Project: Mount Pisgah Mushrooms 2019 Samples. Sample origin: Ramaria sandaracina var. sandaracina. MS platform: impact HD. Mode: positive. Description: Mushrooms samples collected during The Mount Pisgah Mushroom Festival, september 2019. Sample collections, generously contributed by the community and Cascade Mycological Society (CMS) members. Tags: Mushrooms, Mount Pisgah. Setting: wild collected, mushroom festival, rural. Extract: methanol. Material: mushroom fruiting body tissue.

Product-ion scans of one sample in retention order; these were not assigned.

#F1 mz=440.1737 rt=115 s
82.0368|2; 130.0248|3; 136.0526|4; 137.0003|9; 158.9846|8; 165.0380|2; 168.1250|12; 194.0631|6; 200.1212|3; 226.0947|2; 227.0898|4; 231.0828|2; 235.0911|3; 239.0703|3; 239.1078|2; 241.0716|3; 261.0188|2; 262.0865|2; 294.1127|2; 304.1510|100; 305.1552|14; 306.1560|3; 308.1525|3; 438.1874|3; 440.1736|78

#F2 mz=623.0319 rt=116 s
289.9314|5; 291.9229|4; 331.9443|7; 351.9554|6; 393.9628|17; 413.9698|11; 415.9651|12; 455.9816|15; 457.9801|6; 475.9897|17; 477.9850|28; 540.0034|82; 541.0046|7; 558.0158|29; 623.0312|100

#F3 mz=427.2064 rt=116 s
114.0656|2; 120.0557|3; 121.0607|2; 126.0659|3; 129.0772|2; 148.0300|3; 150.0683|21; 154.0625|3; 164.0848|2; 166.0672|3; 180.0822|4; 182.0970|5; 198.0928|10; 216.1057|30; 217.1096|3; 223.0749|11; 225.0583|2; 225.0925|100; 226.0959|16; 227.0939|3; 234.1190|2; 244.0806|4; 245.0819|2; 246.0949|2; 264.1059|2; 265.0447|2; 265.1408|6; 297.1431|4; 310.1167|2; 343.1561|33; 344.1537|5; 355.1533|3; 373.1645|6; 374.1646|2; 391.1756|9; 392.1829|3

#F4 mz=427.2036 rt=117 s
72.0492|4; 120.0518|2; 123.0520|2; 136.0510|3; 150.0692|25; 151.0735|3; 154.0629|6; 166.0655|7; 180.0812|14; 182.0989|9; 183.0944|3; 198.0724|7; 198.0937|13; 199.0932|2; 210.0680|3; 216.1066|40; 217.1113|3; 223.0750|9; 225.0555|3; 225.0932|100; 226.0978|16; 244.0815|8; 246.0988|4; 249.1203|3; 264.1107|2; 292.1057|3; 297.1458|7; 310.1122|2; 343.1563|43; 344.1570|12; 345.1612|2; 355.1621|3; 373.1650|9; 374.1759|4; 391.1775|11; 392.1816|5

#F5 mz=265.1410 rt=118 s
70.0329|9; 72.0495|37; 91.0231|5; 110.0482|13; 116.0463|7; 119.0602|7; 120.0545|100; 121.0615|8; 122.0484|6; 130.0409|5; 131.0233|6; 141.0784|5; 156.0516|4; 157.0835|5; 166.0652|13; 173.1131|6; 174.9468|5; 176.0545|7; 185.1111|7; 194.0631|5; 208.0750|6; 218.0605|5; 229.0316|4

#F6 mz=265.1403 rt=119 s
72.0491|45; 73.0488|4; 93.0408|5; 103.0269|8; 105.0424|4; 107.0586|6; 110.9496|4; 120.0544|100; 121.0570|12; 131.0273|4; 131.0605|7; 133.0771|5; 136.0366|6; 137.0007|10; 147.0272|4; 153.0803|4; 161.0450|4; 166.0652|16; 167.0712|4; 169.1151|4; 190.1069|4; 199.0162|5; 204.0513|4; 213.0819|5; 218.0344|5

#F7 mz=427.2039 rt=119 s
84.0503|3; 120.0552|4; 137.0002|2; 148.0269|3; 148.9970|3; 150.0677|30; 151.0712|7; 154.0641|5; 164.0612|2; 166.0647|6; 180.0818|13; 181.0840|3; 182.0968|14; 198.0960|13; 199.0966|4; 200.1100|3; 216.1055|43; 217.1081|6; 223.0763|13; 225.0583|3; 225.0933|100; 226.0966|12; 244.0806|8; 246.0973|3; 265.1385|7; 274.0944|3; 292.1068|4; 297.1457|4; 343.1559|57; 344.1587|18; 345.1643|2; 355.1561|3; 373.1672|18; 374.1795|5; 391.1808|17; 409.1885|4

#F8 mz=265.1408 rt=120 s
70.0329|3; 72.0489|36; 86.0658|3; 93.0422|3; 103.0275|7; 109.0396|3; 110.0479|7; 116.0437|4; 120.0549|100; 121.0605|4; 130.0363|4; 131.0347|3; 136.0365|2; 136.0502|3; 136.9996|6; 149.0354|4; 149.0742|3; 159.0558|3; 166.0651|18; 178.0797|3; 180.9987|4; 190.0648|3; 217.0228|4

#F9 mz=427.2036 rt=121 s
120.0545|8; 136.0493|3; 148.9960|5; 150.0679|37; 151.0726|5; 154.0634|4; 156.0796|4; 161.0474|4; 166.0667|7; 180.0819|10; 182.1003|7; 198.0942|14; 199.0905|3; 216.1054|39; 217.1095|9; 223.0784|10; 225.0931|100; 226.0974|16; 227.1023|3; 228.0846|2; 234.1125|3; 244.0824|10; 246.0932|5; 249.1205|3; 265.1386|8; 292.1072|6; 297.1490|7; 310.1138|5; 343.1558|59; 344.1590|10; 345.1628|4; 355.1580|4; 373.1669|9; 374.1681|3; 391.1754|16; 409.1900|4

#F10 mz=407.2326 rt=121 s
86.0663|8; 98.0684|6; 107.0620|5; 125.0706|6; 132.0751|6; 140.0845|5; 149.0738|9; 156.0414|7; 164.0856|49; 165.0895|7; 167.0873|9; 168.0778|5; 194.0991|16; 196.1151|23; 200.1102|5; 201.1083|6; 210.0937|8; 212.1094|36; 213.1120|6; 225.0915|8; 230.0827|6; 230.1223|100; 231.1264|13; 240.1091|5; 245.1709|7; 248.1342|5; 258.1170|10; 271.0962|7; 277.1747|10; 323.1850|94; 324.1907|13; 353.1985|14; 354.2082|6; 371.2082|32; 372.2126|6; 405.1577|5

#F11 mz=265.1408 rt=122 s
72.0491|48; 73.0514|2; 83.0286|2; 86.0668|2; 98.9471|2; 103.0253|3; 107.0230|2; 107.0580|3; 109.0009|2; 110.0443|6; 112.9631|3; 113.0358|2; 116.0464|4; 120.0548|100; 121.0606|7; 129.0777|2; 130.0420|2; 130.9761|2; 131.0199|2; 136.0413|2; 136.9970|3; 147.0951|2; 149.0730|2; 153.0795|2; 156.0546|3; 166.0651|13; 167.0653|2; 167.0858|2; 169.0418|2; 217.0209|4; 217.0711|2; 221.0184|2; 262.0700|2

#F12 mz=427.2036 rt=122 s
72.0507|3; 86.0672|3; 110.0688|3; 114.0625|4; 120.0562|5; 137.0000|3; 148.9955|5; 150.0693|32; 151.0722|8; 154.0624|4; 164.0859|3; 166.0638|8; 180.0829|12; 182.0985|10; 198.0940|18; 213.0570|3; 216.1056|44; 217.1098|6; 223.0763|6; 225.0932|100; 226.0971|11; 227.1039|3; 244.0796|7; 245.0821|3; 246.0944|4; 264.1068|3; 265.1411|6; 292.1039|8; 297.1493|5; 343.1565|57; 344.1583|11; 345.1682|3; 373.1674|13; 391.1784|13; 392.1839|3; 409.1912|5

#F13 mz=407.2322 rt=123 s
86.0680|5; 95.0214|4; 110.0730|4; 128.0818|5; 132.0766|5; 136.0513|9; 136.9977|4; 138.0334|4; 159.0934|5; 164.0852|51; 167.0857|16; 168.0828|8; 178.1025|5; 194.0975|16; 196.1124|23; 200.1120|6; 210.0950|14; 212.1111|34; 214.1235|7; 225.0932|7; 230.1222|86; 231.1282|15; 240.1082|4; 245.1732|14; 247.0902|4; 258.1188|7; 276.1281|5; 277.1811|13; 323.1856|100; 324.1885|12; 353.2003|16; 354.1985|5; 371.2073|27; 372.2142|7; 389.2185|10; 405.1727|5

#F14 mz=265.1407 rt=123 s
70.0320|4; 72.0490|47; 73.0530|3; 79.0230|5; 86.0661|4; 87.0137|2; 92.0275|4; 93.0402|2; 94.0464|2; 95.0203|3; 98.9450|3; 103.0260|7; 107.0574|5; 110.0453|3; 116.0444|4; 119.0594|2; 120.0546|100; 121.0399|4; 121.0577|13; 127.0147|2; 129.0455|2; 130.0390|4; 131.0282|4; 133.0807|2; 136.0383|3; 136.9977|3; 139.0903|3; 145.0757|2; 149.0361|5; 153.0787|4; 160.9888|2; 166.0431|3; 166.0650|17; 169.0376|3; 177.0512|3; 179.0947|2

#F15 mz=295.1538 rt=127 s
84.0491|2; 86.0668|3; 91.0251|22; 93.0142|2; 98.0344|2; 103.0265|2; 107.0236|2; 110.0431|2; 112.0490|2; 116.0462|3; 118.0393|5; 119.0227|24; 120.0530|3; 121.0421|3; 122.0365|2; 123.0237|2; 129.0763|4; 130.0371|2; 135.0936|2; 136.0514|100; 137.0045|3; 137.0561|7; 141.0011|2; 142.0484|2; 145.0396|2; 145.0814|2; 147.0922|5; 159.0932|2; 166.0689|3; 175.0938|2; 199.0439|2; 229.0648|2; 230.1166|2; 231.0614|2; 278.2050|2; 293.1573|3

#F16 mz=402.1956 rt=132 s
86.0662|4; 110.0410|1; 112.0839|2; 115.0604|1; 116.0436|2; 121.0031|24; 122.0059|2; 129.0777|1; 136.0505|2; 136.9993|48; 138.0026|4; 150.0331|2; 157.1097|1; 159.0528|1; 178.0663|30; 179.0671|4; 192.0829|14; 193.0838|2; 194.0620|100; 195.0647|11; 196.0692|2; 201.1057|1; 202.0850|1; 208.0781|4; 209.1081|1; 225.1044|1; 229.1376|1; 249.1445|6; 265.1420|5; 266.1721|12; 267.1769|3; 282.1658|4; 286.1381|2; 384.1803|1; 385.1332|2; 402.1945|38

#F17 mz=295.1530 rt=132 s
70.0330|2; 81.0399|2; 84.0485|2; 86.0665|3; 91.0253|10; 92.0276|2; 95.0210|2; 95.0577|2; 110.0443|3; 115.0611|2; 116.0469|2; 117.0405|2; 118.0405|2; 119.0233|16; 120.0266|2; 120.0558|2; 121.0392|2; 129.0778|4; 131.0617|2; 136.0517|100; 136.9992|4; 137.0553|7; 138.0592|2; 161.0731|2; 167.0461|2; 170.0373|2; 179.0850|2; 195.0177|2; 204.0468|1; 209.0796|2; 230.1202|2; 235.1319|2; 249.0261|2; 277.1388|2; 279.1216|2; 295.1539|3

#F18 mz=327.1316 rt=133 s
84.0527|15; 86.0668|40; 110.0441|67; 116.0442|24; 120.0545|50; 121.0587|13; 122.0453|50; 123.0536|100; 124.0603|21; 129.0790|16; 130.0406|15; 132.0558|25; 136.0499|18; 137.0584|25; 139.0744|13; 144.0241|18; 156.0584|12; 167.0668|12; 174.0771|12; 185.1438|15; 191.1100|16; 195.0135|14; 197.0308|11; 198.0707|10; 219.1111|14; 221.1230|21; 249.1189|12; 253.0940|29; 254.0971|11; 262.1296|12; 276.1078|14; 281.0945|26; 308.1379|11; 309.1222|19; 311.1317|11; 327.1321|62

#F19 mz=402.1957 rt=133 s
72.0495|2; 86.0681|1; 112.0853|2; 121.0027|28; 122.0050|2; 129.0768|1; 136.9993|46; 138.0027|4; 178.0662|42; 179.0703|5; 192.0826|11; 193.0815|2; 194.0620|100; 195.0652|11; 208.0792|5; 249.1448|6; 265.1405|5; 266.1726|13; 267.1757|2; 282.1676|7; 283.1713|1; 384.1835|2; 385.1683|1; 402.1954|31

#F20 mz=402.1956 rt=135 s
86.0664|1; 112.0852|2; 121.0025|34; 122.0068|3; 136.9994|53; 138.0031|5; 150.0326|1; 178.0661|57; 179.0689|5; 192.0826|11; 193.0807|3; 194.0623|100; 195.0656|11; 208.0785|6; 249.1455|6; 265.1406|4; 266.1727|15; 267.1746|2; 282.1689|7; 283.1727|1; 384.1821|2; 385.1672|2; 402.1949|34

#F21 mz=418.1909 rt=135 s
86.0665|1; 112.0847|3; 129.1140|2; 136.9995|63; 138.0026|5; 193.0767|2; 194.0622|100; 195.0655|12; 208.0790|13; 209.0833|1; 211.0904|2; 225.1060|1; 265.1418|8; 266.1439|1; 271.0087|3; 282.1686|20; 283.1714|4; 328.0705|4; 329.0764|1; 400.1777|1; 401.1644|1; 416.1772|1; 418.1905|27

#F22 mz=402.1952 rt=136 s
72.0490|2; 86.0668|1; 112.0855|2; 121.0026|32; 122.0066|2; 136.9994|51; 138.0022|3; 150.0325|2; 178.0660|53; 179.0694|6; 192.0833|11; 193.0830|2; 194.0622|100; 195.0653|11; 208.0790|4; 249.1454|5; 250.1480|1; 265.1410|5; 266.1721|15; 267.1756|2; 282.1679|7; 283.1689|1; 384.1852|2; 385.1714|1; 402.1953|36

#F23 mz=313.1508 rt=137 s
70.0348|4; 81.0384|4; 84.0138|3; 84.0503|4; 86.0698|4; 96.0178|3; 110.0453|14; 112.0606|6; 119.0213|4; 120.0571|8; 121.0405|3; 127.0139|3; 129.0769|6; 130.0368|3; 179.0196|3; 183.0105|3; 189.0688|3; 197.0312|3; 213.0287|5; 213.1085|3; 215.0278|3; 216.1069|3; 218.0647|3; 231.0467|3; 236.1156|3; 241.0491|3; 251.0458|3; 251.1219|6; 277.1067|3; 294.1855|3; 295.1377|22; 296.1530|3; 310.1182|3; 311.1329|13; 311.1815|3; 313.1510|100

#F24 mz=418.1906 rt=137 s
72.0480|1; 84.0508|1; 86.0664|2; 110.0456|2; 112.0846|3; 129.1128|1; 136.9996|59; 138.0025|5; 159.0697|1; 194.0621|100; 195.0656|11; 208.0791|12; 211.0919|1; 265.1410|9; 266.1413|1; 271.0111|2; 282.1689|17; 283.1705|4; 328.0706|3; 400.1831|1; 401.1674|1; 416.1732|2; 418.1896|25

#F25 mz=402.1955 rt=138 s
112.0856|2; 121.0028|31; 122.0064|2; 129.1137|1; 136.9994|48; 138.0026|4; 178.0659|47; 179.0693|5; 192.0831|11; 193.0823|2; 194.0623|100; 195.0653|11; 208.0792|5; 249.1451|5; 265.1412|4; 266.1724|13; 267.1751|2; 282.1677|7; 283.1706|1; 384.1845|2; 385.1690|1; 402.1950|35

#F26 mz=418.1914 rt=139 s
72.0489|1; 86.0661|3; 112.0851|2; 127.0141|1; 129.0763|1; 129.1145|2; 136.9994|69; 138.0027|5; 139.0078|1; 187.0880|1; 193.0793|1; 194.0625|100; 195.0657|13; 201.1075|1; 208.0798|9; 209.0804|1; 211.0905|2; 226.0984|1; 265.1410|8; 266.1455|1; 271.0110|4; 282.1687|16; 283.1700|2; 327.0886|1; 328.0717|7; 329.0742|1; 345.0983|1; 400.1753|2; 416.1745|2; 418.1912|22

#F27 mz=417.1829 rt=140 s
72.0494|2; 84.0500|1; 86.0665|3; 112.0855|4; 116.0434|1; 129.1135|4; 136.9992|88; 138.0028|5; 146.1426|2; 155.0962|2; 194.0623|100; 195.0655|11; 201.1041|2; 208.0803|8; 209.0824|2; 211.0902|2; 225.1075|2; 229.1017|2; 245.0284|2; 265.1403|11; 266.1449|2; 271.0103|3; 282.1682|21; 283.1711|3; 308.1513|2; 327.0884|1; 328.0716|9; 329.0794|1; 342.0878|1; 345.0990|3; 349.1717|2; 349.6752|1; 399.1483|2; 400.1796|1; 401.1655|1; 417.1822|9

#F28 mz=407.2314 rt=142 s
86.0666|16; 121.0029|4; 128.0808|5; 132.0766|6; 135.0567|4; 136.9998|11; 140.0830|6; 161.0468|4; 164.0855|42; 165.0882|5; 168.0805|8; 178.0654|5; 186.0938|7; 194.0612|7; 194.0989|13; 195.0665|5; 196.0704|4; 196.1144|25; 201.1051|6; 210.0936|12; 212.1102|31; 213.1131|6; 214.1246|4; 230.1225|80; 231.1264|10; 240.1096|4; 245.1713|9; 258.1201|4; 277.1785|15; 323.1856|100; 324.1885|16; 325.1961|6; 353.1964|16; 371.2093|29; 372.2138|5; 389.2205|5

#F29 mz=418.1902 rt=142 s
70.0327|2; 72.0495|2; 84.0523|2; 86.0664|4; 110.0446|2; 112.0868|3; 116.0441|2; 120.0554|2; 129.0770|3; 129.1166|1; 136.0508|1; 136.9996|61; 138.0037|5; 143.0940|1; 144.0430|1; 171.0943|1; 175.0959|1; 185.1441|2; 193.0793|1; 194.0622|100; 195.0663|13; 196.0658|1; 208.0786|10; 209.0812|2; 211.0911|2; 244.1028|1; 245.1720|1; 265.1404|10; 266.1413|1; 282.1676|15; 283.1717|3; 328.0702|2; 345.0979|1; 400.1808|1; 416.1807|2; 418.1920|26

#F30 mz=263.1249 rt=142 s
70.0330|5; 72.0477|1; 84.0148|1; 84.0519|1; 86.0679|2; 91.0257|2; 93.0405|2; 103.0262|12; 104.0280|1; 107.0591|1; 108.0264|1; 112.0606|2; 116.0448|33; 117.0449|2; 118.0377|1; 120.0548|100; 121.0585|10; 130.0394|1; 133.0769|2; 143.0627|1; 145.0792|2; 161.0749|1; 166.1017|1; 184.1133|2; 211.1271|1; 253.1509|2

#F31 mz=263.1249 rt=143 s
70.0331|3; 81.0402|1; 84.0508|1; 86.0664|2; 91.0241|2; 93.0404|3; 103.0269|14; 105.0423|1; 110.0421|1; 116.0440|29; 118.0376|1; 119.0590|1; 120.0549|100; 121.0589|7; 131.0590|1; 136.9963|1; 145.0769|1; 147.0573|1; 149.0735|2; 161.0750|2; 166.1017|2; 173.0749|1; 182.1320|1; 184.1119|4; 185.1185|1; 226.1279|1

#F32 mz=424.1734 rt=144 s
72.0493|3; 84.0498|2; 86.0659|4; 112.0864|3; 116.0441|6; 120.0545|5; 129.0774|3; 136.9992|100; 138.0027|10; 155.0953|9; 172.1243|5; 194.0622|74; 195.0652|10; 198.0714|3; 208.0801|6; 213.1056|3; 225.1049|3; 263.1255|5; 264.1093|15; 265.1370|2; 312.1111|4; 339.1368|3; 341.1396|12; 347.1555|3; 348.1475|4; 356.1614|4; 356.6628|3; 384.1517|3; 389.1624|14; 390.1674|4; 401.1695|6; 407.1706|3; 415.1681|6; 415.6663|4; 416.1628|2; 424.1721|26

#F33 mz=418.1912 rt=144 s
70.0331|2; 72.0484|3; 84.0147|1; 84.0518|1; 86.0670|6; 110.0444|2; 112.0858|3; 116.0445|3; 120.0548|4; 129.0775|2; 129.1143|4; 132.0773|2; 136.9995|68; 138.0027|5; 139.0112|1; 141.0435|1; 159.0539|1; 164.9989|1; 171.0893|1; 193.0778|2; 194.0621|100; 195.0645|10; 196.0738|1; 201.1054|2; 208.0782|9; 209.0797|2; 211.0891|2; 215.0855|1; 265.1405|9; 266.1425|2; 271.0101|2; 282.1679|17; 283.1705|3; 328.0722|4; 416.1765|3; 418.1916|21

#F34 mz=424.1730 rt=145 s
86.0673|4; 116.0447|7; 120.0554|7; 129.0782|4; 136.0518|3; 136.9993|100; 138.0027|9; 155.0949|7; 164.0700|3; 172.1229|3; 191.0982|3; 194.0623|70; 195.0657|9; 198.0721|4; 203.0848|4; 208.0777|6; 213.1059|3; 225.1069|3; 263.1251|6; 264.1104|16; 312.1103|4; 341.1401|16; 342.1420|4; 347.1560|3; 348.1465|3; 356.1621|6; 356.6644|3; 389.1630|19; 390.1588|3; 401.1707|7; 401.6690|5; 406.1986|3; 407.1715|4; 415.1651|6; 415.6626|5; 424.1724|32

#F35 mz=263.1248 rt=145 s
70.0341|6; 77.0077|1; 91.0247|2; 93.0414|3; 103.0261|10; 105.0405|1; 110.0440|1; 116.0441|27; 117.0496|1; 119.0594|2; 120.0551|100; 121.0594|5; 129.0795|2; 131.0631|1; 138.1047|2; 145.0782|1; 147.0580|1; 149.0734|1; 151.0626|1; 161.0726|1; 166.1026|3; 173.0747|2; 182.1323|2; 184.1131|4; 185.1146|1; 191.0887|2; 202.0669|1; 208.1179|1; 211.0948|1; 261.1187|2

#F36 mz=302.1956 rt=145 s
70.0332|7; 72.0484|25; 84.0516|10; 86.0668|100; 97.0350|6; 103.0248|6; 110.0446|24; 112.0617|8; 116.0475|8; 118.0603|15; 120.0555|17; 129.0772|11; 130.0388|6; 142.0633|7; 143.0942|57; 144.0575|8; 146.0375|23; 154.9675|18; 155.0609|7; 157.0783|8; 157.1117|59; 159.0709|19; 169.0545|72; 170.0553|11; 171.0928|7; 175.1001|9; 188.0514|72; 189.1016|12; 195.0357|27; 205.0797|10; 210.1320|8; 211.0709|6; 213.0470|22; 225.1042|6; 231.1557|9; 256.1391|9

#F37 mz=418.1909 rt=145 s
70.0334|2; 72.0489|2; 84.0504|2; 86.0661|4; 110.0420|2; 112.0849|4; 116.0442|6; 120.0534|5; 129.0784|3; 129.1136|3; 136.0510|3; 136.9995|80; 138.0024|7; 158.0685|2; 164.9963|6; 173.1074|2; 175.0964|2; 191.1004|3; 194.0622|100; 195.0663|13; 196.0736|2; 201.1063|2; 203.0841|2; 208.0792|9; 209.0805|2; 211.0903|2; 265.1412|8; 271.0100|4; 282.1678|14; 283.1724|2; 317.0615|2; 328.0688|3; 399.1490|2; 416.1766|4; 416.2059|4; 418.1898|20

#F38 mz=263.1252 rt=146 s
69.0370|1; 70.0326|6; 79.0239|1; 81.0401|1; 84.0496|2; 91.0245|3; 93.0410|1; 103.0265|11; 104.0306|2; 107.0241|1; 110.0449|2; 116.0440|28; 117.0452|1; 120.0548|100; 121.0573|5; 123.0553|1; 128.0426|1; 130.0460|1; 145.0768|1; 160.0562|1; 173.0790|1; 191.0870|1; 202.0680|3; 246.0947|1

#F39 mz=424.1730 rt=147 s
72.0487|6; 84.0509|9; 86.0657|11; 110.0450|8; 116.0446|15; 120.0549|20; 129.0784|8; 136.0506|12; 136.9995|100; 138.0025|10; 155.0970|6; 185.0737|5; 191.0981|13; 194.0625|43; 197.1083|7; 198.0724|9; 203.0833|11; 208.0811|6; 213.1060|9; 219.0957|5; 225.1060|7; 228.0833|5; 246.0972|5; 263.1244|12; 264.1082|31; 265.1114|6; 305.1382|5; 341.1411|33; 342.1436|7; 347.6509|5; 348.1542|5; 356.1609|8; 389.1628|40; 390.1613|10; 407.1755|6; 424.1730|37

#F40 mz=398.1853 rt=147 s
72.0493|2; 84.0502|2; 86.0666|4; 110.0439|8; 116.0448|2; 118.0060|2; 120.0555|3; 129.0774|5; 136.0514|4; 136.9992|4; 147.0360|4; 152.9437|2; 156.0566|3; 178.0655|3; 180.9773|4; 184.0545|2; 187.1232|2; 194.0620|5; 198.0093|2; 213.1054|3; 269.0475|4; 307.1549|3; 316.1554|13; 317.1468|7; 318.1685|3; 319.1536|4; 325.1659|3; 334.1660|35; 335.1663|6; 337.1648|4; 352.1779|100; 353.1812|20; 354.1875|6; 380.1727|3; 381.1054|2; 398.1848|50
